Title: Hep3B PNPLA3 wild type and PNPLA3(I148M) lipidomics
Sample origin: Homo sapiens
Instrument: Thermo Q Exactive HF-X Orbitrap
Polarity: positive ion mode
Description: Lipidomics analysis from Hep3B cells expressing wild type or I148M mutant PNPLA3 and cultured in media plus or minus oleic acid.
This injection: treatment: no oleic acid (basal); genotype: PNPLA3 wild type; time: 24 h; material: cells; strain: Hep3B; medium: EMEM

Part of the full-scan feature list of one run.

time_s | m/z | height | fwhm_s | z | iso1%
943 | 426.319 | 8.1e5 | 14 | 2 | 43
944 | 819.693 | 6.8e5 | 12 | 1 | 44
944 | 688.587 | 5.6e5 | 5 | - | -
945 | 813.775 | 1.5e6 | 14 | 1 | 55
945 | 939.848 | 1.5e6 | 9 | 1 | 69
946 | 903.653 | 8.9e5 | 14 | 1 | 50
946 | 971.641 | 5.5e5 | 13 | - | -
947 | 916.678 | 9.3e5 | 16 | - | -
947 | 814.596 | 6.9e5 | 16 | - | -
947 | 897.636 | 5.8e5 | 14 | - | -
947 | 826.679 | 5.7e5 | 6 | 1 | 57
947 | 632.533 | 5.6e5 | 17 | - | -
948 | 748.621 | 2.9e6 | 22 | 1 | 49
948 | 800.616 | 2.7e6 | 22 | 1 | 48
948 | 796.583 | 9.1e5 | 7 | 1 | 53
948 | 633.581 | 7.3e5 | 9 | - | -
948 | 626.572 | 7.9e5 | 12 | - | -
948 | 214.392 | 5.5e5 | 19 | - | -
949 | 652.588 | 9.0e5 | 5 | 1 | 35
949 | 820.508 | 8.5e5 | 15 | - | -
949 | 657.543 | 8.2e5 | 6 | - | -
949 | 1139.813 | 7.4e5 | 7 | 1 | 69
949 | 1251.118 | 6.5e5 | 6 | 1 | 63
950 | 1122.787 | 4.3e6 | 7 | 1 | 59
950 | 664.635 | 4.1e6 | 6 | - | -
950 | 848.616 | 3.5e6 | 6 | 1 | 58
950 | 664.587 | 3.2e6 | 5 | - | -
950 | 669.543 | 3.0e6 | 6 | 1 | 49
950 | 658.553 | 2.0e6 | 7 | 1 | 42
950 | 1225.102 | 1.1e6 | 5 | 1 | 92
950 | 685.517 | 1.1e6 | 6 | 1 | 44
950 | 1262.169 | 1.1e6 | 5 | 1 | 68
950 | 600.556 | 9.0e5 | 5 | 1 | 39
950 | 584.576 | 8.6e5 | 5 | 1 | 40
950 | 647.560 | 6.6e5 | 6 | - | -
950 | 1355.878 | 6.4e5 | 6 | 1 | 81
950 | 1289.129 | 5.9e5 | 4 | 1 | 109
950 | 313.274 | 5.5e5 | 9 | - | -
950 | 341.305 | 5.5e5 | 6 | - | -
950 | 626.605 | 5.4e5 | 5 | - | -
951 | 748.584 | 2.4e6 | 6 | 1 | 57
951 | 605.512 | 1.4e6 | 6 | 1 | 44
951 | 1144.771 | 6.4e5 | 8 | 1 | 81
951 | 795.674 | 5.9e5 | 13 | - | -
952 | 774.639 | 1.4e6 | 26 | 1 | 48
952 | 690.603 | 1.2e6 | 5 | - | -
952 | 1154.815 | 6.3e5 | 5 | 1 | 36
952 | 695.559 | 5.9e5 | 6 | - | -
953 | 631.527 | 1.3e6 | 13 | - | -
954 | 814.639 | 1.1e6 | 13 | - | -
956 | 850.631 | 6.7e6 | 8 | 1 | 60
957 | 824.653 | 3.9e6 | 20 | - | -
958 | 876.647 | 6.4e5 | 7 | 1 | 88
960 | 825.656 | 2.0e6 | 18 | 1 | 30
960 | 781.246 | 5.6e5 | 21 | - | -
961 | 842.663 | 6.0e6 | 28 | 1 | 63
961 | 806.606 | 9.6e5 | 7 | 1 | 48
961 | 819.654 | 5.7e5 | 28 | - | -
962 | 920.637 | 9.3e5 | 13 | 1 | 61
964 | 839.700 | 2.3e6 | 20 | 1 | 60
964 | 850.669 | 1.9e6 | 24 | - | -
964 | 838.630 | 1.4e6 | 29 | - | -
964 | 844.669 | 1.1e6 | 21 | 1 | 21
965 | 615.580 | 9.8e5 | 10 | - | -
965 | 787.754 | 8.8e5 | 21 | - | -
965 | 794.171 | 5.8e5 | 21 | - | -
965 | 634.613 | 6.4e6 | 6 | 1 | 51
965 | 616.603 | 5.8e6 | 6 | 1 | 46
965 | 1339.882 | 5.4e6 | 6 | 1 | 81
965 | 593.598 | 4.3e6 | 11 | 1 | 43
965 | 1356.910 | 3.0e6 | 6 | 1 | 83
965 | 678.651 | 2.0e6 | 6 | 1 | 42
965 | 1361.864 | 1.9e6 | 5 | 1 | 90
965 | 1005.856 | 1.3e6 | 79 | - | -
965 | 672.569 | 8.4e5 | 5 | 1 | 49
965 | 787.737 | 8.0e5 | 17 | - | -
966 | 892.679 | 2.8e6 | 18 | 1 | 59
966 | 851.675 | 1.0e6 | 20 | - | -
966 | 813.614 | 7.1e5 | 12 | - | -
966 | 794.605 | 6.4e5 | 7 | 1 | 70
966 | 960.735 | 5.7e5 | 10 | 1 | 55
967 | 839.633 | 7.1e5 | 27 | - | -
967 | 1000.902 | 6.6e5 | 211 | - | -
968 | 810.682 | 7.0e6 | 5 | 1 | 56
968 | 832.663 | 4.5e6 | 6 | 1 | 55
968 | 1152.798 | 3.1e6 | 5 | 1 | 75
968 | 792.672 | 2.0e6 | 6 | 1 | 75
968 | 630.618 | 7.9e5 | 7 | 1 | 53
969 | 846.597 | 1.1e6 | 5 | 1 | 52
969 | 986.885 | 6.5e5 | 95 | - | -
969 | 716.621 | 6.2e5 | 5 | - | -
970 | 695.558 | 9.9e5 | 5 | 1 | 62
970 | 690.603 | 9.9e5 | 5 | 1 | 66
971 | 1162.818 | 8.0e5 | 5 | 1 | 71
973 | 669.543 | 1.4e6 | 5 | 1 | 44
973 | 664.588 | 1.0e6 | 5 | - | -
973 | 811.658 | 6.3e5 | 9 | - | -
973 | 794.640 | 5.8e5 | 22 | 1 | 49
974 | 766.655 | 1.5e6 | 12 | - | -
975 | 771.610 | 1.1e6 | 12 | 1 | 57
977 | 767.656 | 1.0e6 | 11 | 1 | 42
977 | 642.619 | 6.8e5 | 7 | 1 | 51
977 | 652.635 | 6.0e5 | 9 | 1 | 40
978 | 590.587 | 3.1e6 | 9 | 1 | 38
978 | 608.597 | 3.0e6 | 10 | 1 | 51
978 | 630.579 | 2.9e6 | 7 | 1 | 45
978 | 740.640 | 1.8e6 | 11 | 1 | 39
978 | 868.678 | 1.3e6 | 25 | - | -
978 | 896.637 | 1.1e6 | 17 | 1 | 87
978 | 512.416 | 1.1e6 | 397 | - | -
978 | 745.599 | 1.0e6 | 13 | 1 | 64
978 | 682.611 | 9.3e5 | 5 | - | -
978 | 660.629 | 8.9e5 | 6 | 1 | 43
978 | 1008.290 | 7.9e5 | 6 | 1 | 95
978 | 1007.289 | 7.5e5 | 5 | - | -
979 | 800.616 | 1.5e6 | 8 | 1 | 58
979 | 508.545 | 1.2e6 | 5 | 1 | 30
980 | 866.663 | 1.3e6 | 19 | - | -
981 | 572.576 | 6.9e5 | 6 | 1 | 41
981 | 717.612 | 8.8e5 | 107 | - | -
981 | 990.744 | 8.7e5 | 8 | 1 | 66
981 | 716.619 | 8.2e5 | 5 | - | -
981 | 869.682 | 6.8e5 | 32 | - | -
981 | 721.577 | 5.5e5 | 6 | 1 | 46
982 | 939.848 | 3.6e6 | 7 | 1 | 74
982 | 867.667 | 7.4e5 | 19 | - | -
982 | 956.874 | 6.5e5 | 8 | 1 | 76
982 | 852.641 | 5.8e5 | 13 | 1 | 56
985 | 646.546 | 4.2e6 | 12 | - | -
985 | 367.321 | 2.5e6 | 5 | 1 | 24
985 | 1118.792 | 1.8e6 | 5 | 1 | 76
985 | 1294.111 | 1.2e6 | 4 | 1 | 92
985 | 919.879 | 6.8e5 | 6 | 1 | 60
986 | 666.603 | 6.6e6 | 6 | - | -
986 | 671.558 | 6.2e6 | 5 | 1 | 44
986 | 1153.830 | 5.9e6 | 5 | 1 | 64
986 | 1158.785 | 4.0e6 | 6 | 1 | 68
986 | 846.622 | 2.3e6 | 18 | 1 | 50
986 | 687.533 | 2.2e6 | 4 | - | -
986 | 632.634 | 1.8e6 | 5 | 1 | 43
986 | 832.621 | 1.2e6 | 7 | 1 | 65
986 | 631.565 | 1.1e6 | 5 | 1 | 42
986 | 650.642 | 5.7e5 | 6 | 1 | 51
987 | 1268.095 | 2.3e6 | 11 | 1 | 88
987 | 670.607 | 6.7e5 | 5 | 1 | 56
989 | 648.628 | 1.4e6 | 6 | 1 | 54
989 | 630.618 | 1.1e6 | 6 | 1 | 64
989 | 703.654 | 6.6e5 | 96 | - | -
989 | 814.639 | 5.7e5 | 12 | 1 | 45
989 | 313.273 | 6.8e6 | 5 | 1 | 24
989 | 827.700 | 5.7e6 | 17 | 1 | 56
989 | 635.501 | 5.3e6 | 5 | 1 | 47
989 | 656.595 | 3.1e6 | 6 | - | -
989 | 780.671 | 2.7e6 | 6 | 1 | 57
989 | 1211.110 | 2.3e6 | 4 | 1 | 90
989 | 618.617 | 1.5e6 | 5 | 1 | 39
989 | 1253.134 | 1.1e6 | 4 | 1 | 64
989 | 1232.039 | 1.0e6 | 4 | 1 | 76
989 | 678.651 | 7.4e5 | 6 | - | -
989 | 678.603 | 6.6e5 | 4 | - | -
990 | 1242.081 | 5.2e6 | 6 | 1 | 89
990 | 605.550 | 3.9e6 | 5 | 1 | 47
990 | 339.289 | 3.6e6 | 6 | 1 | 24
990 | 790.686 | 3.1e6 | 15 | 1 | 25
990 | 661.517 | 3.0e6 | 6 | 1 | 47
990 | 830.707 | 2.5e6 | 5 | 1 | 70
990 | 820.662 | 2.1e6 | 8 | 1 | 48
990 | 1237.125 | 1.2e6 | 5 | 1 | 81
990 | 647.550 | 1.0e6 | 6 | - | -
990 | 965.863 | 8.2e5 | 8 | 1 | 73
990 | 668.655 | 6.1e5 | 5 | 1 | 65
990 | 1258.055 | 5.9e5 | 5 | 1 | 72
990 | 1293.876 | 5.4e5 | 5 | 1 | 92
996 | 826.631 | 1.2e6 | 8 | 1 | 49
997 | 729.660 | 2.6e6 | 188 | 1 | 44
997 | 758.606 | 1.1e6 | 9 | 1 | 52
997 | 602.585 | 6.9e5 | 4 | - | -
997 | 580.603 | 3.3e6 | 5 | 1 | 37
997 | 707.606 | 1.8e6 | 195 | - | -
998 | 850.631 | 1.6e6 | 6 | 1 | 54
998 | 684.651 | 9.9e5 | 6 | - | -
1000 | 1318.233 | 3.8e6 | 5 | 1 | 89
1000 | 686.585 | 3.1e6 | 6 | 1 | 49
1000 | 612.608 | 1.9e6 | 5 | 1 | 45
1000 | 654.611 | 9.6e5 | 5 | 1 | 56
1000 | 1296.252 | 9.4e5 | 5 | 1 | 100
1000 | 676.672 | 8.4e5 | 5 | 1 | 51
1000 | 264.268 | 7.4e5 | 5 | - | -
1000 | 706.681 | 7.2e5 | 6 | - | -
1000 | 826.668 | 5.4e5 | 40 | - | -
1001 | 974.750 | 3.6e6 | 5 | 1 | 66
1001 | 654.641 | 5.9e5 | 7 | 1 | 48
1003 | 808.621 | 2.6e6 | 7 | 1 | 57
1003 | 838.631 | 1.8e6 | 6 | 1 | 65
1004 | 947.911 | 3.4e6 | 7 | 1 | 71
1004 | 1011.917 | 2.6e6 | 7 | 1 | 79
1004 | 989.862 | 1.9e6 | 7 | 1 | 72
1004 | 985.908 | 1.5e6 | 4 | 1 | 42
1004 | 851.674 | 1.0e6 | 26 | - | -
1004 | 1026.949 | 8.9e5 | 5 | - | -
1004 | 810.683 | 8.7e5 | 5 | - | -
1004 | 1025.935 | 5.7e5 | 5 | - | -
1005 | 829.698 | 1.2e6 | 8 | 1 | 35
1006 | 824.670 | 1.1e6 | 18 | - | -
1008 | 838.712 | 1.7e6 | 6 | 1 | 67
1008 | 760.621 | 5.6e5 | 7 | - | -
1009 | 628.600 | 2.2e6 | 5 | 1 | 46
1009 | 823.666 | 2.1e6 | 16 | - | -
1009 | 650.657 | 1.3e6 | 5 | 1 | 45
1010 | 666.652 | 5.0e6 | 6 | 1 | 45
1010 | 660.569 | 1.9e6 | 5 | 1 | 44
1010 | 1266.202 | 1.4e6 | 5 | 1 | 91
1010 | 634.613 | 6.5e5 | 5 | - | -
1011 | 586.592 | 1.1e6 | 6 | 1 | 40
1011 | 264.268 | 5.4e5 | 5 | - | -
1012 | 674.645 | 1.1e6 | 5 | 1 | 43
1012 | 656.634 | 7.6e5 | 5 | 1 | 43
1012 | 714.689 | 6.0e5 | 6 | 1 | 62
1012 | 697.662 | 5.8e5 | 7 | 1 | 56
1013 | 696.626 | 7.2e5 | 6 | 1 | 45
1014 | 1054.297 | 3.3e6 | 5 | 1 | 101
1015 | 828.647 | 1.4e6 | 8 | 1 | 55
1017 | 636.629 | 1.5e6 | 5 | - | -
1019 | 768.671 | 8.1e5 | 6 | 1 | 54
1019 | 773.622 | 6.9e5 | 6 | 1 | 68
1019 | 751.563 | 6.6e5 | 7 | - | -
1020 | 892.681 | 7.8e5 | 18 | 1 | 74
1020 | 698.608 | 6.2e5 | 5 | - | -
1022 | 876.646 | 5.0e6 | 6 | 1 | 55
1022 | 851.664 | 8.5e5 | 5 | - | -
1022 | 856.735 | 8.1e5 | 4 | - | -
1022 | 614.623 | 6.7e5 | 5 | 1 | 54
1023 | 1624.388 | 6.5e5 | 4 | 1 | 99
1024 | 654.638 | 1.8e6 | 5 | 1 | 40
1024 | 684.612 | 1.5e6 | 143 | - | -
1024 | 1482.298 | 5.8e5 | 4 | 1 | 117
1024 | 773.654 | 5.6e5 | 4 | - | -
1024 | 1460.318 | 5.5e5 | 3 | 1 | 138
1024 | 1318.233 | 4.0e6 | 4 | 1 | 100
1024 | 686.585 | 3.0e6 | 5 | 1 | 47
1024 | 612.608 | 2.1e6 | 5 | 1 | 46
1024 | 1296.251 | 1.1e6 | 4 | 1 | 124
1024 | 706.681 | 8.7e5 | 5 | - | -
1024 | 780.626 | 6.5e5 | 5 | 1 | 47
1024 | 722.610 | 6.5e5 | 6 | - | -
1024 | 262.253 | 6.3e5 | 5 | - | -
1024 | 986.883 | 5.2e5 | 30 | - | -
1025 | 876.685 | 1.1e6 | 22 | - | -
1025 | 383.331 | 7.9e5 | 6 | - | -
1032 | 644.634 | 1.5e6 | 6 | 1 | 49
1032 | 646.611 | 5.3e5 | 5 | - | -
1032 | 745.657 | 6.1e6 | 153 | - | -
1032 | 662.645 | 1.6e6 | 6 | 1 | 68
1032 | 624.629 | 1.4e6 | 5 | 1 | 40
1032 | 727.563 | 1.3e6 | 13 | 1 | 43
1032 | 684.622 | 1.3e6 | 4 | - | -
1032 | 877.689 | 7.1e5 | 19 | - | -
1035 | 874.627 | 1.1e6 | 6 | 1 | 52
1036 | 650.641 | 8.7e5 | 5 | 1 | 49
1036 | 797.690 | 7.7e5 | 16 | - | -
1036 | 808.936 | 5.9e5 | 3 | - | -
1036 | 822.548 | 5.7e5 | 3 | - | -
1037 | 844.679 | 6.2e6 | 22 | 1 | 53
1037 | 870.694 | 3.7e6 | 17 | 1 | 55
1037 | 878.661 | 2.3e6 | 6 | 1 | 57
1037 | 776.653 | 2.2e6 | 18 | 1 | 56
1037 | 246.101 | 1.2e6 | 372 | - | -
1037 | 816.773 | 6.7e5 | 14 | - | -
1038 | 1011.917 | 5.4e6 | 6 | 1 | 68
1038 | 985.913 | 3.5e6 | 5 | 1 | 40
1038 | 989.861 | 3.3e6 | 7 | 1 | 73
1038 | 1026.945 | 1.4e6 | 5 | 1 | 32
1038 | 1025.933 | 1.1e6 | 7 | - | -
1038 | 905.670 | 8.3e5 | 14 | 1 | 57
1038 | 821.708 | 5.5e5 | 14 | 1 | 46
1039 | 947.911 | 5.2e6 | 7 | 1 | 70
1039 | 703.567 | 1.1e6 | 10 | 1 | 63
1039 | 822.556 | 7.0e5 | 8 | - | -
1039 | 918.693 | 5.9e5 | 16 | 1 | 60
1039 | 214.391 | 5.2e5 | 17 | - | -
1040 | 802.631 | 4.1e6 | 9 | 1 | 54
1040 | 369.351 | 1.8e6 | 14 | 1 | 37
1040 | 725.610 | 9.0e5 | 80 | 1 | 52
1040 | 701.548 | 8.9e5 | 6 | - | -
1040 | 668.655 | 7.6e5 | 5 | 1 | 51
1040 | 698.608 | 7.6e5 | 11 | - | -
1040 | 808.929 | 7.3e5 | 12 | - | -
1040 | 696.592 | 6.6e5 | 5 | 1 | 49
1041 | 815.609 | 1.1e6 | 6 | 1 | 51
1041 | 945.808 | 1.1e6 | 5 | 1 | 63
1041 | 940.852 | 7.7e5 | 7 | 1 | 42
1041 | 874.657 | 6.4e5 | 12 | - | -
1041 | 803.674 | 5.4e5 | 13 | - | -
1041 | 1164.834 | 1.1e6 | 7 | 1 | 88
1042 | 620.630 | 2.2e6 | 7 | 1 | 53
1042 | 920.708 | 1.0e6 | 18 | 1 | 72
1042 | 854.695 | 6.1e5 | 19 | - | -
1042 | 642.615 | 5.4e5 | 4 | 1 | 36
1042 | 548.540 | 5.4e5 | 4 | - | -
1045 | 680.666 | 3.2e6 | 7 | - | -
1045 | 852.684 | 3.1e6 | 23 | 1 | 57
1045 | 828.647 | 1.6e6 | 7 | 1 | 55
1045 | 1128.315 | 1.6e6 | 5 | 1 | 108
1045 | 1294.230 | 5.6e5 | 5 | 1 | 78
1045 | 878.699 | 5.6e5 | 30 | - | -
1046 | 674.584 | 1.5e6 | 8 | 1 | 47
1046 | 624.628 | 7.4e5 | 5 | 1 | 47
1047 | 1310.168 | 2.2e6 | 7 | 1 | 97
1047 | 1288.112 | 1.9e6 | 5 | 1 | 90
1047 | 673.574 | 9.2e5 | 6 | - | -
1047 | 1325.197 | 7.9e5 | 6 | 1 | 66
1048 | 694.634 | 6.4e5 | 7 | 1 | 52
1049 | 269.226 | 6.3e6 | 5 | 1 | 22
1049 | 1246.162 | 2.4e6 | 6 | 1 | 88
1049 | 600.608 | 1.2e6 | 6 | 1 | 48
1049 | 640.602 | 6.5e5 | 4 | - | -
1050 | 818.663 | 1.5e6 | 26 | 1 | 56
1050 | 383.331 | 6.6e5 | 6 | - | -
1050 | 826.714 | 1.2e6 | 6 | 1 | 45
1051 | 995.911 | 7.2e5 | 7 | 1 | 70
1051 | 848.690 | 5.3e5 | 12 | 1 | 52
1053 | 634.650 | 4.7e6 | 5 | 1 | 44
1053 | 656.632 | 9.8e5 | 5 | 1 | 44
1053 | 678.688 | 5.5e5 | 4 | 1 | 43
1054 | 647.559 | 2.0e6 | 6 | 1 | 41
1055 | 642.603 | 1.0e6 | 6 | 1 | 42
1056 | 662.645 | 1.7e6 | 5 | 1 | 62
1056 | 644.634 | 1.4e6 | 5 | 1 | 41
1056 | 673.574 | 8.5e5 | 5 | - | -
1057 | 822.674 | 2.4e6 | 33 | - | -
1057 | 854.660 | 1.4e6 | 6 | 1 | 61
1058 | 894.694 | 1.6e6 | 22 | 1 | 60
1058 | 816.653 | 5.7e5 | 13 | 1 | 63
1058 | 636.629 | 5.3e5 | 5 | - | -
1058 | 720.698 | 6.0e5 | 7 | 1 | 55
1059 | 676.660 | 3.8e6 | 6 | 1 | 48
1059 | 698.642 | 3.2e6 | 7 | 1 | 49
1059 | 658.649 | 2.7e6 | 6 | 1 | 45
1059 | 823.677 | 1.4e6 | 35 | - | -
1061 | 608.634 | 6.3e6 | 6 | 1 | 43
1061 | 630.616 | 1.4e6 | 6 | 1 | 53
1061 | 652.674 | 6.2e5 | 6 | 1 | 56
1062 | 761.697 | 5.4e5 | 119 | - | -
1064 | 638.646 | 9.9e5 | 6 | 1 | 44
1065 | 1030.805 | 9.6e5 | 10 | 1 | 65
1066 | 271.151 | 1.3e6 | 132 | - | -
1071 | 656.628 | 1.7e6 | 5 | 1 | 59
1071 | 1202.334 | 9.4e5 | 5 | 1 | 113
1071 | 760.691 | 8.4e5 | 149 | - | -
1071 | 577.519 | 7.2e5 | 15 | 1 | 40
1072 | 1322.264 | 5.9e6 | 5 | 1 | 89
1072 | 614.623 | 4.5e6 | 5 | 1 | 41
1072 | 688.601 | 4.2e6 | 6 | 1 | 52
1072 | 1300.282 | 3.7e6 | 5 | 1 | 85
1072 | 264.268 | 1.7e6 | 5 | - | -
1072 | 678.687 | 1.5e6 | 5 | 1 | 53
1072 | 708.697 | 1.3e6 | 5 | - | -
1072 | 1284.287 | 8.7e5 | 4 | - | -
1072 | 1306.273 | 8.4e5 | 4 | 1 | 80
1072 | 709.718 | 7.5e5 | 6 | 1 | 60
1072 | 829.716 | 3.9e6 | 25 | - | -
1072 | 383.331 | 8.5e5 | 8 | - | -
1072 | 1412.959 | 7.1e5 | 11 | 1 | 82
1072 | 836.733 | 5.9e5 | 6 | 1 | 57
1072 | 779.796 | 5.4e5 | 6 | 1 | 56
1073 | 840.729 | 4.1e6 | 5 | - | -
1073 | 822.718 | 1.2e6 | 5 | 1 | 58
1073 | 862.710 | 8.2e5 | 6 | 1 | 51
1073 | 831.722 | 6.9e5 | 27 | - | -
1075 | 217.105 | 7.8e5 | 75 | - | -
1076 | 830.719 | 2.1e6 | 24 | - | -
1076 | 812.676 | 6.0e5 | 4 | - | -
1077 | 735.570 | 1.3e6 | 7 | 1 | 54
1077 | 743.638 | 5.4e5 | 12 | 1 | 44
1078 | 721.580 | 8.1e5 | 7 | 1 | 45
1081 | 736.507 | 5.3e5 | 179 | - | -
1083 | 830.663 | 3.5e6 | 7 | 1 | 51
1084 | 676.660 | 1.4e6 | 6 | 1 | 46
1084 | 658.649 | 1.1e6 | 6 | 1 | 39
1084 | 698.642 | 1.1e6 | 6 | 1 | 54
1084 | 664.663 | 9.7e5 | 6 | - | -
1085 | 995.911 | 1.4e6 | 7 | 1 | 67
1085 | 646.651 | 7.2e5 | 6 | - | -
1087 | 1362.944 | 1.1e6 | 12 | 1 | 82
1088 | 833.585 | 9.7e5 | 6 | 1 | 61
1088 | 796.699 | 6.3e5 | 7 | 1 | 52
1089 | 795.629 | 5.5e6 | 5 | 1 | 62
1089 | 839.664 | 3.5e6 | 6 | 1 | 65
1089 | 817.610 | 3.4e6 | 6 | 1 | 56
1089 | 652.660 | 2.3e6 | 6 | 1 | 44
1089 | 711.569 | 2.0e6 | 7 | 1 | 54
1089 | 622.650 | 1.6e6 | 6 | 1 | 53
1089 | 868.679 | 8.0e5 | 6 | 1 | 66
1089 | 1488.992 | 6.6e5 | 8 | 1 | 78
1089 | 674.645 | 6.2e5 | 6 | 1 | 36
1089 | 671.576 | 5.9e5 | 9 | 1 | 66
1089 | 854.700 | 5.8e5 | 31 | 1 | 74
1089 | 733.624 | 5.7e5 | 9 | 1 | 41
1089 | 706.614 | 5.3e5 | 6 | - | -
1090 | 880.677 | 9.0e5 | 6 | 1 | 51
